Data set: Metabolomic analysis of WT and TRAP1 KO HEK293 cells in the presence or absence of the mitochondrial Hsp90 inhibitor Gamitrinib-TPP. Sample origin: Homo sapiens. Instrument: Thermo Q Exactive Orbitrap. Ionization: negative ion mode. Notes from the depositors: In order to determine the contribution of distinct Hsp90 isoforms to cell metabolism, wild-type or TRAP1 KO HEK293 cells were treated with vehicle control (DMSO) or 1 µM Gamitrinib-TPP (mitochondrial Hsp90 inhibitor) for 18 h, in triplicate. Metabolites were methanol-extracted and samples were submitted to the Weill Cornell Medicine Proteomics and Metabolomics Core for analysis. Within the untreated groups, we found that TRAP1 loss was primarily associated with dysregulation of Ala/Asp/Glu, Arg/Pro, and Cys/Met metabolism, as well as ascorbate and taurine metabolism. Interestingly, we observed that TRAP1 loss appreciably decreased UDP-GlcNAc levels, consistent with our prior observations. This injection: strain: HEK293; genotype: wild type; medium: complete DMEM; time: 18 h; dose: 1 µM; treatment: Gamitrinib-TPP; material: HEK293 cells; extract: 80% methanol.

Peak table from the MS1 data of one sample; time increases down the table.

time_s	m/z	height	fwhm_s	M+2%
648	276.953	1.4e5	13	-
648	243.002	1.2e5	6	-
648	344.075	1.1e5	13	-
648	349.077	1.1e5	12	-
648	409.972	1.0e5	8	-
648	133.015	9.3e4	7	-
648	101.072	8.3e4	13	-
648	128.072	4.7e4	7	-
649	292.104	2.8e5	12	-
649	313.113	2.7e5	9	-
649	158.082	1.2e5	51	-
649	289.908	1.1e5	7	-
649	346.879	1.1e5	7	-
649	164.012	1.1e5	18	-
649	126.936	9.6e4	29	-
649	167.836	8.7e4	7	-
649	166.975	6.5e4	7	-
649	234.921	4.7e4	7	-
651	371.071	2.3e5	11	-
651	201.077	2.0e5	15	-
651	337.898	1.4e5	21	-
651	237.124	1.4e5	18	-
651	174.954	1.3e5	12	-
651	136.892	1.3e5	14	-
651	331.072	1.1e5	6	-
651	330.078	1.0e5	8	-
651	431.027	9.8e4	12	-
651	98.974	9.1e4	13	-
651	268.901	9.0e4	12	-
651	358.126	7.8e4	11	-
651	231.028	4.2e4	7	-
652	328.081	2.4e5	13	-
652	140.072	2.3e5	21	-
652	128.010	2.1e5	256	-
652	145.047	2.0e5	19	-
652	429.030	1.5e5	9	-
652	217.083	1.5e5	13	-
652	78.959	1.2e5	11	-
652	321.049	1.1e5	9	-
652	572.082	9.0e4	8	-
652	290.906	8.2e4	13	-
652	137.941	7.6e4	25	-
652	141.019	7.4e4	6	-
652	130.039	7.2e4	22	-
652	254.962	7.0e4	11	-
652	299.880	6.4e4	18	-
653	318.938	2.7e5	11	-
653	320.935	2.6e5	12	-
653	108.902	2.6e5	28	-
653	287.912	1.7e5	12	-
653	126.020	1.7e5	500	-
653	334.912	1.3e5	27	-
653	264.973	1.1e5	12	-
653	152.937	1.1e5	18	-
653	486.989	7.2e4	9	-
653	252.884	6.9e4	15	-
653	88.988	6.8e4	9	-
653	376.896	6.8e4	7	-
653	71.014	6.1e4	23	-
653	220.992	6.1e4	8	-
653	215.092	5.7e4	24	-
654	204.020	2.4e5	7	-
654	110.899	2.0e5	27	-
654	154.881	1.1e5	8	-
654	278.950	9.9e4	11	-
654	196.073	9.8e4	8	-
654	322.932	9.5e4	11	-
654	246.020	9.0e4	6	-
654	378.893	8.9e4	8	-
654	336.909	8.8e4	8	-
654	172.044	6.9e4	6	-
654	366.886	4.7e4	6	-
654	231.087	4.7e4	22	-
654	352.091	4.5e4	8	-
655	152.884	3.1e5	11	-
655	150.887	2.9e5	13	-
655	167.023	2.7e5	8	-
655	218.049	2.7e5	14	-
655	210.843	1.5e5	8	-
655	169.020	1.3e5	6	-
655	208.846	9.8e4	8	-
655	132.043	8.8e4	7	-
655	110.001	8.6e4	5	-
655	206.049	8.6e4	8	-
655	286.772	7.9e4	6	-
655	192.959	7.7e4	39	-
655	190.039	6.8e4	11	-
655	162.023	5.2e4	20	-
655	213.017	5.0e4	9	-
655	170.911	4.9e4	12	-
655	297.884	4.5e4	8	-
655	191.056	4.5e4	34	-
656	268.801	2.2e5	7	-
656	299.025	1.8e5	9	-
656	270.798	1.4e5	8	-
656	266.804	1.3e5	7	-
656	211.001	1.2e5	8	-
656	212.840	8.9e4	7	-
656	284.775	8.3e4	7	-
656	82.954	7.4e4	22	-
656	130.059	6.6e4	31	-
656	320.092	6.5e4	11	-
656	219.087	5.0e4	38	-
656	233.103	4.9e4	24	-
656	282.778	4.9e4	7	-
656	155.059	4.2e4	11	-
656	133.992	4.2e4	12	-
656	168.836	4.0e4	7	-
656	305.099	4.0e4	8	-
656	229.083	3.8e4	19	-
658	203.093	1.2e5	24	-
658	171.066	1.2e5	40	-
658	386.039	1.0e5	10	-
658	134.951	3.9e4	11	-
658	248.054	3.7e4	12	-
659	319.027	2.7e5	14	-
659	131.957	1.4e5	16	-
659	226.002	7.0e4	10	-
659	191.002	7.0e4	10	-
659	166.015	4.9e4	41	-
659	135.895	2.8e4	7	-
660	189.005	1.7e5	11	-
660	231.099	1.4e5	27	-
660	170.997	1.1e5	84	-
660	116.026	8.0e4	39	-
660	297.973	6.2e4	9	-
660	125.024	5.7e4	40	-
660	133.954	5.1e4	8	-
660	246.963	4.8e4	5	-
660	118.041	3.6e4	6	-
661	208.925	8.5e4	19	-
661	106.041	8.0e4	16	-
661	321.042	4.5e4	11	-
661	135.020	4.4e4	38	-
661	147.041	3.5e4	6	-
661	120.032	3.3e4	6	-
661	172.098	2.7e4	7	-
663	348.087	1.3e5	13	-
663	780.030	6.5e4	11	-
663	119.025	6.1e4	46	-
663	421.069	4.8e4	6	-
663	387.041	4.6e4	14	-
663	169.062	4.3e4	31	-
663	210.921	4.0e4	20	-
663	389.039	3.9e4	11	-
663	128.040	3.8e4	21	-
663	131.984	3.7e4	7	-
663	97.030	3.7e4	26	-
663	385.092	3.1e4	6	-
663	165.031	2.9e4	7	-
664	116.973	3.5e5	55	-
664	720.070	2.7e5	12	36
664	576.033	1.9e5	10	30
664	263.125	1.6e5	11	-
664	778.033	7.9e4	13	-
664	736.043	3.5e4	7	-
664	835.995	3.3e4	5	-
665	423.032	2.2e5	12	-
665	425.029	1.5e5	11	-
665	411.089	8.3e4	11	-
665	339.087	6.4e4	15	-
665	481.080	6.2e4	11	-
665	142.026	4.2e4	35	-
665	837.992	3.4e4	7	-
665	149.061	2.7e4	17	-
666	615.242	2.3e5	9	-
666	180.088	2.2e5	12	-
666	432.129	1.5e5	10	-
666	370.111	9.1e4	10	-
666	76.781	7.9e4	10	-
666	238.093	7.8e4	34	-
666	482.988	6.9e4	11	-
666	143.083	6.7e4	10	-
666	340.024	6.2e4	15	-
666	480.991	5.8e4	12	-
666	168.989	5.5e4	46	-
666	178.978	5.4e4	20	-
666	637.225	4.7e4	7	-
666	590.190	4.1e4	6	-
666	244.001	3.6e4	19	-
666	489.066	3.6e4	7	-
666	145.087	3.2e4	28	-
666	156.013	2.6e4	15	-
667	367.105	6.3e4	12	-
667	381.048	5.1e4	11	-
667	170.013	4.8e4	10	-
667	131.091	4.8e4	33	-
667	578.191	4.2e4	7	-
667	161.036	3.0e4	17	-
669	225.099	2.1e5	14	-
669	155.035	3.2e4	24	-
670	140.012	4.6e4	11	-
670	544.200	4.3e4	12	-
670	275.089	2.8e4	12	-
671	321.130	1.6e5	16	-
671	328.024	6.7e4	11	-
671	406.902	4.6e4	29	-
671	220.887	4.3e4	29	-
671	208.009	3.2e4	8	-
672	150.023	1.0e5	14	-
